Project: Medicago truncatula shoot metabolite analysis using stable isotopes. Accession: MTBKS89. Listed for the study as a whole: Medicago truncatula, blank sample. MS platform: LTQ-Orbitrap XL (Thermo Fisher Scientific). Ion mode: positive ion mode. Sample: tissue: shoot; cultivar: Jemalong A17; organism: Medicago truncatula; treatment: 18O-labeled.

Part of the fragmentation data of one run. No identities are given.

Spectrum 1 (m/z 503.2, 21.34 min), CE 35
271.1 ... 4, 291.2 ... 13, 417.4 ... 15, 441.4 ... 4, 458.6 ... 19, 459.4 ... 100, 483.3 ... 7

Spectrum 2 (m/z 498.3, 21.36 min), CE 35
153.1 ... 5, 169.3 ... 5, 211.2 ... 12, 212.4 ... 14, 213.2 ... 100, 232.5 ... 4, 233.2 ... 15, 425.1 ... 5, 442.9 ... 10, 445.2 ... 9, 453.3 ... 4, 455.3 ... 22, 461.1 ... 23, 462.2 ... 7, 463.0 ... 19, 479.1 ... 4, 480.2 ... 16, 481.1 ... 43

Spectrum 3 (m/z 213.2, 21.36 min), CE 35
85.1 ... 5, 109.1 ... 6, 123.2 ... 4, 133.1 ... 4, 153.1 ... 83, 169.2 ... 100, 173.1 ... 3, 193.2 ... 3

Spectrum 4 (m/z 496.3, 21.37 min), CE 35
185.0 ... 27, 289.3 ... 56, 312.4 ... 12, 337.5 ... 15, 376.6 ... 16, 398.7 ... 14, 408.7 ... 34, 410.4 ... 11, 425.4 ... 11, 437.0 ... 11, 450.3 ... 18, 452.4 ... 18, 453.4 ... 100, 476.4 ... 21, 479.4 ... 25, 480.8 ... 20, 489.6 ... 33, 490.8 ... 29

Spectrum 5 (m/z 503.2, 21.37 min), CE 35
247.1 ... 3, 255.4 ... 3, 271.2 ... 3, 291.2 ... 13, 417.3 ... 18, 441.4 ... 4, 458.6 ... 25, 459.3 ... 100, 483.3 ... 6

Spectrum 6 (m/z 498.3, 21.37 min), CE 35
213.2 ... 15, 251.3 ... 3, 289.1 ... 8, 291.2 ... 4, 413.3 ... 11, 437.3 ... 6, 455.3 ... 100, 461.0 ... 4, 480.7 ... 5, 481.3 ... 11

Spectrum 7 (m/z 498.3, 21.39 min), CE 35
153.1 ... 4, 169.2 ... 6, 173.2 ... 4, 211.2 ... 11, 212.5 ... 15, 213.2 ... 100, 232.7 ... 5, 233.3 ... 15, 425.2 ... 4, 443.1 ... 8, 445.2 ... 8, 455.4 ... 20, 460.7 ... 15, 461.3 ... 11, 462.5 ... 8, 463.2 ... 17, 480.2 ... 13, 481.1 ... 45

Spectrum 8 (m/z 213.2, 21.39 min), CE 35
85.0 ... 4, 107.1 ... 3, 109.1 ... 6, 133.1 ... 3, 149.2 ... 3, 153.1 ... 76, 169.2 ... 100, 173.2 ... 3

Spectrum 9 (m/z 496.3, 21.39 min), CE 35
245.2 ... 19, 287.3 ... 61, 289.5 ... 23, 299.6 ... 16, 372.2 ... 43, 376.4 ... 25, 393.3 ... 56, 435.5 ... 17, 436.2 ... 44, 447.4 ... 14, 448.2 ... 21, 452.3 ... 46, 453.3 ... 100, 468.3 ... 25, 471.4 ... 23, 478.2 ... 72, 479.4 ... 80, 483.9 ... 28

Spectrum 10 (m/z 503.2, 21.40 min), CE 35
247.1 ... 3, 255.1 ... 3, 271.1 ... 3, 291.2 ... 12, 417.3 ... 16, 441.4 ... 4, 458.5 ... 15, 459.3 ... 100, 483.3 ... 7

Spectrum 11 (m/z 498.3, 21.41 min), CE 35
153.2 ... 4, 169.1 ... 5, 211.2 ... 10, 212.4 ... 13, 213.2 ... 100, 214.3 ... 4, 233.3 ... 17, 425.0 ... 5, 443.1 ... 7, 445.3 ... 6, 453.3 ... 4, 455.4 ... 24, 460.5 ... 6, 461.2 ... 20, 462.4 ... 8, 463.2 ... 18, 480.3 ... 11, 481.2 ... 44

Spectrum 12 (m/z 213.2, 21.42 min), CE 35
85.1 ... 4, 109.1 ... 6, 123.2 ... 3, 133.2 ... 4, 153.1 ... 89, 169.1 ... 100, 173.1 ... 4, 193.1 ... 4

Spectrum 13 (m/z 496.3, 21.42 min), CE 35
164.1 ... 31, 173.1 ... 24, 185.0 ... 30, 188.4 ... 22, 298.3 ... 33, 316.3 ... 22, 372.4 ... 26, 387.5 ... 57, 393.5 ... 39, 394.5 ... 25, 432.4 ... 30, 436.7 ... 34, 437.6 ... 31, 452.3 ... 74, 453.4 ... 57, 476.3 ... 27, 478.3 ... 100, 481.3 ... 25

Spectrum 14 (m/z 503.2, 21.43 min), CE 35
291.2 ... 10, 399.3 ... 5, 417.3 ... 11, 441.3 ... 3, 458.6 ... 16, 459.4 ... 100, 483.3 ... 4

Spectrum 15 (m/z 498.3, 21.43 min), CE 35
213.1 ... 5, 289.1 ... 6, 291.2 ... 4, 395.3 ... 5, 413.3 ... 8, 455.3 ... 100, 481.2 ... 6

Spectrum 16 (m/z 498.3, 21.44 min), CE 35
153.1 ... 6, 169.1 ... 7, 193.1 ... 3, 211.2 ... 14, 212.4 ... 14, 213.2 ... 100, 231.0 ... 3, 233.2 ... 16, 443.1 ... 4, 444.6 ... 3, 445.3 ... 4, 453.3 ... 4, 455.3 ... 22, 461.1 ... 16, 462.2 ... 5, 463.2 ... 14, 480.3 ... 11, 481.1 ... 31

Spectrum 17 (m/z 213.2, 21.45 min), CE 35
85.0 ... 5, 109.1 ... 6, 123.1 ... 4, 133.2 ... 4, 149.2 ... 3, 153.1 ... 83, 169.1 ... 100, 173.2 ... 3, 193.1 ... 4

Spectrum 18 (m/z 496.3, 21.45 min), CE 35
210.2 ... 16, 230.4 ... 17, 278.4 ... 23, 298.3 ... 67, 316.5 ... 23, 334.4 ... 23, 363.6 ... 16, 372.2 ... 33, 415.2 ... 36, 434.3 ... 32, 450.4 ... 16, 452.2 ... 43, 453.3 ... 67, 464.3 ... 21, 474.0 ... 53, 477.3 ... 20, 478.3 ... 100, 489.9 ... 39

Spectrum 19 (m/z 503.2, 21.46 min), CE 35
291.2 ... 7, 399.4 ... 8, 417.3 ... 9, 458.4 ... 11, 459.4 ... 100, 483.3 ... 3

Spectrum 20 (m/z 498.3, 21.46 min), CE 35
289.1 ... 5, 291.3 ... 5, 395.3 ... 8, 413.4 ... 7, 455.2 ... 100, 481.2 ... 8

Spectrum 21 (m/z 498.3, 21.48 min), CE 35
153.2 ... 4, 169.3 ... 5, 211.2 ... 9, 213.1 ... 100, 214.2 ... 3, 233.2 ... 13, 289.2 ... 3, 443.0 ... 4, 445.3 ... 4, 453.3 ... 5, 455.3 ... 30, 460.4 ... 3, 461.1 ... 12, 462.4 ... 4, 463.2 ... 9, 479.2 ... 5, 480.3 ... 10, 481.0 ... 18

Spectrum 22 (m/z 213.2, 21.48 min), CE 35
85.0 ... 5, 109.1 ... 5, 133.2 ... 4, 149.2 ... 3, 153.1 ... 86, 169.2 ... 100, 173.2 ... 5, 193.1 ... 3

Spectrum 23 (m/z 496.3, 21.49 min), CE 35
185.2 ... 9, 211.2 ... 20, 298.2 ... 17, 316.4 ... 16, 334.3 ... 14, 391.9 ... 8, 435.7 ... 8, 449.9 ... 8, 452.3 ... 17, 453.2 ... 16, 459.2 ... 12, 461.1 ... 8, 464.2 ... 23, 476.2 ... 12, 477.4 ... 12, 478.4 ... 100, 479.1 ... 11, 487.1 ... 16

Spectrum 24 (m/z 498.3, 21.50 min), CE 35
213.2 ... 4, 289.2 ... 4, 291.1 ... 7, 395.4 ... 7, 413.2 ... 7, 437.2 ... 4, 455.3 ... 100, 479.3 ... 3, 480.7 ... 3, 481.4 ... 10

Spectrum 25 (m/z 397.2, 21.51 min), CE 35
127.0 ... 5, 128.8 ... 8, 231.0 ... 24, 249.0 ... 91, 250.9 ... 88, 267.0 ... 6, 268.7 ... 6, 333.3 ... 5, 341.1 ... 14, 351.2 ... 4, 358.4 ... 5, 359.1 ... 20, 361.2 ... 78, 365.2 ... 20, 376.1 ... 28, 376.9 ... 100, 378.2 ... 15, 379.0 ... 57

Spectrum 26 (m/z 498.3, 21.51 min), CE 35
213.2 ... 100, 233.2 ... 16, 289.0 ... 11, 291.2 ... 8, 301.1 ... 10, 383.3 ... 10, 417.1 ... 26, 434.9 ... 11, 445.2 ... 10, 453.3 ... 36, 454.3 ... 23, 455.3 ... 9, 460.9 ... 17, 463.1 ... 11, 466.3 ... 13, 479.4 ... 21, 480.5 ... 49, 481.2 ... 35

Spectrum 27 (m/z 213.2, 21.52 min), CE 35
85.0 ... 5, 107.0 ... 4, 109.2 ... 8, 123.1 ... 4, 127.0 ... 5, 133.1 ... 3, 149.1 ... 4, 153.1 ... 86, 169.1 ... 100, 173.2 ... 3, 193.2 ... 4

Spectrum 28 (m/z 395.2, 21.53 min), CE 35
231.1 ... 23, 248.3 ... 8, 249.0 ... 71, 251.1 ... 23, 261.1 ... 15, 331.2 ... 14, 341.1 ... 10, 345.3 ... 7, 349.2 ... 22, 351.3 ... 18, 357.2 ... 13, 359.2 ... 18, 363.2 ... 78, 374.4 ... 31, 375.1 ... 46, 376.4 ... 28, 377.1 ... 100, 385.8 ... 7

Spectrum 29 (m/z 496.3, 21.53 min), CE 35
211.2 ... 32, 213.2 ... 19, 298.4 ... 23, 316.3 ... 16, 334.2 ... 27, 415.2 ... 49, 432.5 ... 22, 452.4 ... 17, 458.7 ... 21, 461.1 ... 30, 463.7 ... 18, 464.4 ... 38, 476.3 ... 26, 477.7 ... 30, 478.4 ... 100, 479.3 ... 43, 480.4 ... 19, 486.7 ... 17

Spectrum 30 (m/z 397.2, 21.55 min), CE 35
127.2 ... 4, 129.0 ... 8, 231.1 ... 19, 249.0 ... 89, 251.0 ... 78, 267.1 ... 3, 268.7 ... 4, 333.2 ... 5, 341.0 ... 13, 358.4 ... 5, 359.1 ... 20, 361.2 ... 75, 365.1 ... 25, 376.0 ... 18, 376.9 ... 100, 378.6 ... 14, 379.2 ... 45

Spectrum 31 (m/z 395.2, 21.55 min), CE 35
231.0 ... 16, 249.0 ... 52, 251.0 ... 14, 261.1 ... 9, 331.3 ... 6, 335.2 ... 7, 339.1 ... 6, 341.2 ... 5, 349.3 ... 14, 351.2 ... 14, 353.1 ... 12, 356.9 ... 7, 358.6 ... 5, 363.1 ... 100, 363.8 ... 5, 375.0 ... 44, 376.7 ... 67, 377.4 ... 32

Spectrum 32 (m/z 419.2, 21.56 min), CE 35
227.1 ... 8, 245.1 ... 15, 289.1 ... 86, 333.3 ... 7, 375.2 ... 100

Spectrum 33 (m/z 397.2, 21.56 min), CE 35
250.1 ... 8, 311.2 ... 7, 334.4 ... 10, 352.4 ... 11, 354.4 ... 10, 361.1 ... 34, 362.1 ... 100, 363.1 ... 16, 364.5 ... 9, 365.4 ... 35, 366.3 ... 47, 370.2 ... 7, 377.3 ... 22, 378.2 ... 31, 379.2 ... 55, 380.2 ... 68, 381.9 ... 12, 388.8 ... 13

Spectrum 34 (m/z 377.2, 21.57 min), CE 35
127.0 ... 17, 129.1 ... 28, 193.3 ... 17, 213.2 ... 60, 217.1 ... 21, 230.4 ... 16, 231.1 ... 20, 235.2 ... 18, 237.1 ... 70, 245.3 ... 17, 249.2 ... 35, 255.2 ... 21, 273.2 ... 17, 315.2 ... 29, 341.2 ... 65, 357.1 ... 86, 358.5 ... 27, 359.2 ... 100

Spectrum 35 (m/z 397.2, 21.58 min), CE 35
127.1 ... 4, 129.0 ... 9, 231.0 ... 30, 249.0 ... 90, 251.0 ... 81, 267.1 ... 4, 269.0 ... 4, 333.3 ... 9, 335.2 ... 4, 341.1 ... 18, 359.0 ... 26, 361.2 ... 72, 365.2 ... 36, 376.1 ... 33, 376.9 ... 100, 378.3 ... 14, 379.2 ... 48

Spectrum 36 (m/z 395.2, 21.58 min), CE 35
231.0 ... 13, 249.0 ... 51, 251.1 ... 18, 309.3 ... 6, 331.3 ... 12, 335.3 ... 5, 338.9 ... 5, 349.3 ... 12, 351.3 ... 11, 353.2 ... 6, 357.1 ... 6, 359.1 ... 10, 363.2 ... 100, 374.4 ... 6, 375.0 ... 31, 376.3 ... 21, 377.0 ... 79, 378.3 ... 7

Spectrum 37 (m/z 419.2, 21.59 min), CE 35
227.2 ... 6, 245.1 ... 16, 289.1 ... 83, 333.4 ... 6, 375.2 ... 100, 387.3 ... 5

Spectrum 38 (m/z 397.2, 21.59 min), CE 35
191.2 ... 13, 333.5 ... 10, 334.4 ... 15, 352.2 ... 11, 353.3 ... 7, 354.4 ... 14, 359.9 ... 8, 361.2 ... 7, 362.3 ... 82, 364.8 ... 16, 366.1 ... 100, 370.0 ... 16, 378.2 ... 32, 379.4 ... 34, 380.2 ... 99, 381.1 ... 14, 382.0 ... 12, 388.4 ... 7

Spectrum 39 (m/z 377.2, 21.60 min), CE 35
127.1 ... 17, 129.0 ... 33, 193.2 ... 20, 213.1 ... 56, 217.1 ... 20, 231.1 ... 30, 235.1 ... 16, 237.2 ... 50, 249.1 ... 29, 255.2 ... 21, 273.3 ... 16, 315.3 ... 22, 331.1 ... 15, 333.2 ... 16, 341.3 ... 58, 357.1 ... 71, 358.6 ... 31, 359.3 ... 100

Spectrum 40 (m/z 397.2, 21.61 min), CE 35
127.1 ... 4, 128.9 ... 9, 231.0 ... 25, 249.0 ... 90, 250.3 ... 13, 251.1 ... 72, 267.1 ... 5, 268.7 ... 4, 333.3 ... 8, 335.2 ... 3, 341.2 ... 11, 359.0 ... 24, 361.2 ... 58, 365.1 ... 52, 376.1 ... 29, 376.9 ... 100, 378.3 ... 18, 379.2 ... 48

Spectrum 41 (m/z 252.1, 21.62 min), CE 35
86.0 ... 8, 104.0 ... 62, 131.0 ... 3, 192.1 ... 6, 234.1 ... 100

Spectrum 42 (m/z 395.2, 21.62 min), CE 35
231.0 ... 16, 248.5 ... 6, 249.1 ... 44, 251.0 ... 17, 309.1 ... 7, 331.1 ... 13, 333.3 ... 7, 335.1 ... 5, 349.2 ... 13, 356.9 ... 7, 358.9 ... 9, 363.1 ... 100, 374.5 ... 20, 375.2 ... 32, 376.5 ... 42, 377.3 ... 52, 378.4 ... 8, 385.1 ... 5

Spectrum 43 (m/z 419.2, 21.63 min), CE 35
227.2 ... 7, 245.1 ... 16, 289.1 ... 74, 333.3 ... 7, 375.3 ... 100, 387.3 ... 6

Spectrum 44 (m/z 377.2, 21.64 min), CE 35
127.1 ... 17, 129.0 ... 29, 213.1 ... 62, 231.1 ... 26, 235.2 ... 18, 237.2 ... 57, 248.9 ... 46, 255.2 ... 17, 315.3 ... 23, 323.2 ... 22, 331.2 ... 33, 333.2 ... 42, 341.3 ... 60, 345.2 ... 34, 354.4 ... 19, 357.1 ... 67, 358.5 ... 45, 359.2 ... 100

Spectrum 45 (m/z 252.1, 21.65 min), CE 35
86.0 ... 8, 104.0 ... 71, 131.1 ... 3, 192.0 ... 7, 234.1 ... 100, 235.1 ... 10

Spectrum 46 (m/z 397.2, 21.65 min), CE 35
231.0 ... 18, 248.9 ... 43, 251.1 ... 27, 303.1 ... 7, 311.0 ... 36, 333.4 ... 23, 340.9 ... 10, 351.3 ... 5, 353.2 ... 5, 359.0 ... 10, 361.1 ... 59, 364.8 ... 27, 365.4 ... 100, 376.0 ... 7, 376.8 ... 53, 378.6 ... 26, 379.2 ... 42, 380.2 ... 6

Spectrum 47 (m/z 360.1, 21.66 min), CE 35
105.0 ... 19, 127.0 ... 50, 145.1 ... 16, 161.1 ... 47, 185.1 ... 19, 189.0 ... 100, 203.1 ... 47, 230.3 ... 18, 231.0 ... 89, 248.1 ... 74, 249.1 ... 31, 266.1 ... 58, 289.1 ... 84, 307.1 ... 67, 315.2 ... 18, 316.3 ... 6, 325.0 ... 50, 342.1 ... 6

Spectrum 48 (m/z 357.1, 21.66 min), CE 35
250.2 ... 7, 271.1 ... 7, 313.2 ... 100, 339.3 ... 5

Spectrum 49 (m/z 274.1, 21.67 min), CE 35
196.2 ... 3, 230.1 ... 100

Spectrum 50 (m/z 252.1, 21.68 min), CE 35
86.0 ... 8, 104.0 ... 67, 134.1 ... 8, 192.2 ... 6, 234.1 ... 100, 235.0 ... 10

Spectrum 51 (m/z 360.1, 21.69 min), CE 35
105.0 ... 17, 127.1 ... 48, 145.0 ... 16, 161.1 ... 39, 185.1 ... 18, 189.0 ... 100, 203.1 ... 54, 212.1 ... 4, 230.4 ... 19, 231.1 ... 84, 248.1 ... 67, 249.0 ... 31, 266.1 ... 56, 289.0 ... 64, 306.4 ... 5, 307.1 ... 59, 325.0 ... 53, 342.2 ... 5

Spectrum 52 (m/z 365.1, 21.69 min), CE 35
227.2 ... 16, 271.1 ... 36, 279.2 ... 11, 321.2 ... 100, 333.0 ... 3, 347.2 ... 4, 349.2 ... 5, 355.2 ... 5

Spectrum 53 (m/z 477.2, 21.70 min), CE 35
209.2 ... 100, 211.2 ... 28, 229.0 ... 45, 395.4 ... 10, 415.2 ... 11, 431.2 ... 12, 433.4 ... 84, 439.2 ... 10, 441.0 ... 27, 445.4 ... 17, 455.8 ... 16, 456.7 ... 32, 457.4 ... 27, 458.5 ... 24, 459.2 ... 98, 460.3 ... 10, 461.3 ... 10, 467.3 ... 14

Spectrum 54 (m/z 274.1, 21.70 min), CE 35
196.3 ... 5, 230.1 ... 100, 256.2 ... 4

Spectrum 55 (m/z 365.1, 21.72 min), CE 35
227.1 ... 19, 271.1 ... 34, 279.2 ... 13, 321.2 ... 100, 333.1 ... 3, 345.2 ... 3, 347.2 ... 4, 348.5 ... 8, 349.3 ... 13, 354.4 ... 4, 355.2 ... 7, 356.0 ... 3

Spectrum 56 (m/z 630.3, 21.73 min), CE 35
193.1 ... 35, 213.2 ... 56, 231.2 ... 15, 233.0 ... 15, 327.1 ... 14, 345.1 ... 27, 380.8 ... 16, 425.2 ... 18, 443.1 ... 53, 460.9 ... 100, 463.0 ... 16, 481.0 ... 25, 573.1 ... 13, 585.6 ... 16, 586.4 ... 14, 593.1 ... 17, 610.4 ... 37, 612.3 ... 18

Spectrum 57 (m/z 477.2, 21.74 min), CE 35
189.3 ... 12, 209.2 ... 64, 211.3 ... 16, 229.3 ... 39, 315.2 ... 22, 347.3 ... 15, 396.1 ... 20, 431.3 ... 16, 432.6 ... 14, 433.3 ... 73, 438.9 ... 12, 441.1 ... 37, 445.3 ... 27, 457.2 ... 49, 459.1 ... 100, 460.0 ... 21, 461.3 ... 11, 468.3 ... 21

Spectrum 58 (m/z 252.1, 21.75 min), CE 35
88.1 ... 4, 103.9 ... 11, 116.1 ... 4, 134.0 ... 91, 135.0 ... 4, 206.0 ... 4, 234.1 ... 100, 235.1 ... 14

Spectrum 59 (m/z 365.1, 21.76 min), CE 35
189.2 ... 6, 227.2 ... 17, 271.1 ... 34, 279.2 ... 15, 305.3 ... 4, 319.1 ... 3, 321.2 ... 100, 327.2 ... 4, 333.1 ... 7, 345.2 ... 8, 346.3 ... 6, 347.3 ... 9, 348.2 ... 15, 349.1 ... 64, 354.3 ... 7, 355.2 ... 20, 356.3 ... 7

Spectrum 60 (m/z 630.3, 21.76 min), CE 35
193.2 ... 36, 213.2 ... 57, 327.3 ... 36, 345.1 ... 72, 363.1 ... 30, 380.7 ... 23, 441.1 ... 27, 442.9 ... 100, 461.1 ... 97, 462.9 ... 31, 480.9 ... 28, 501.2 ... 24, 573.2 ... 25, 586.4 ... 71, 592.8 ... 43, 598.2 ... 26, 610.4 ... 78, 612.4 ... 54

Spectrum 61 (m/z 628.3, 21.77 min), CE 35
193.2 ... 22, 211.2 ... 18, 213.3 ... 37, 231.1 ... 19, 345.3 ... 21, 380.5 ... 16, 423.0 ... 19, 425.3 ... 16, 440.9 ... 47, 443.2 ... 22, 458.8 ... 37, 460.8 ... 61, 461.4 ... 20, 584.4 ... 22, 596.4 ... 18, 608.3 ... 41, 609.4 ... 30, 610.3 ... 100

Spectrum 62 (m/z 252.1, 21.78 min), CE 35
88.0 ... 4, 104.0 ... 3, 116.0 ... 5, 134.0 ... 100, 206.2 ... 4, 234.1 ... 98, 235.2 ... 15

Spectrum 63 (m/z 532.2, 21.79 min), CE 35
500.2 ... 100

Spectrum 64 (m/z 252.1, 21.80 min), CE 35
134.0 ... 48, 135.0 ... 29, 207.0 ... 3, 235.1 ... 100

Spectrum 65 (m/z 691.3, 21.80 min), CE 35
261.3 ... 10, 301.2 ... 8, 303.2 ... 27, 305.2 ... 13, 321.2 ... 44, 323.2 ... 22, 341.1 ... 54, 343.2 ... 21, 530.3 ... 17, 639.1 ... 29, 641.2 ... 13, 650.5 ... 24, 651.2 ... 100, 652.4 ... 9, 653.2 ... 27, 659.2 ... 46, 671.1 ... 100, 673.2 ... 24

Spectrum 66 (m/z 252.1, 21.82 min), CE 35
88.0 ... 5, 116.1 ... 5, 134.0 ... 100, 135.1 ... 4, 206.1 ... 3, 234.1 ... 94, 235.2 ... 15

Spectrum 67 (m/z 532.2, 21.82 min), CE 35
500.2 ... 100

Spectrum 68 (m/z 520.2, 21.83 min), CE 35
488.1 ... 100, 500.3 ... 11

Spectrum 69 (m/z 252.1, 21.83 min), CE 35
134.0 ... 47, 135.1 ... 26, 207.2 ... 4, 235.0 ... 100

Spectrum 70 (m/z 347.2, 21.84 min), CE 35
185.1 ... 100, 266.2 ... 3, 303.0 ... 32, 327.3 ... 3, 329.1 ... 18, 330.1 ... 4, 331.1 ... 10, 338.2 ... 5

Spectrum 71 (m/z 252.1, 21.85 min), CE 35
88.0 ... 4, 116.1 ... 5, 134.0 ... 100, 135.0 ... 4, 205.9 ... 4, 234.1 ... 94, 235.1 ... 13

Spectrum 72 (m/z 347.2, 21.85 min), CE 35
185.1 ... 100, 303.1 ... 26, 329.2 ... 9, 338.5 ... 3

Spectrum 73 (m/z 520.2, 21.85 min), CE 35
488.2 ... 100, 500.3 ... 12

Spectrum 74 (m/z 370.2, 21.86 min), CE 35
163.1 ... 100, 207.0 ... 11, 208.2 ... 6, 352.2 ... 5
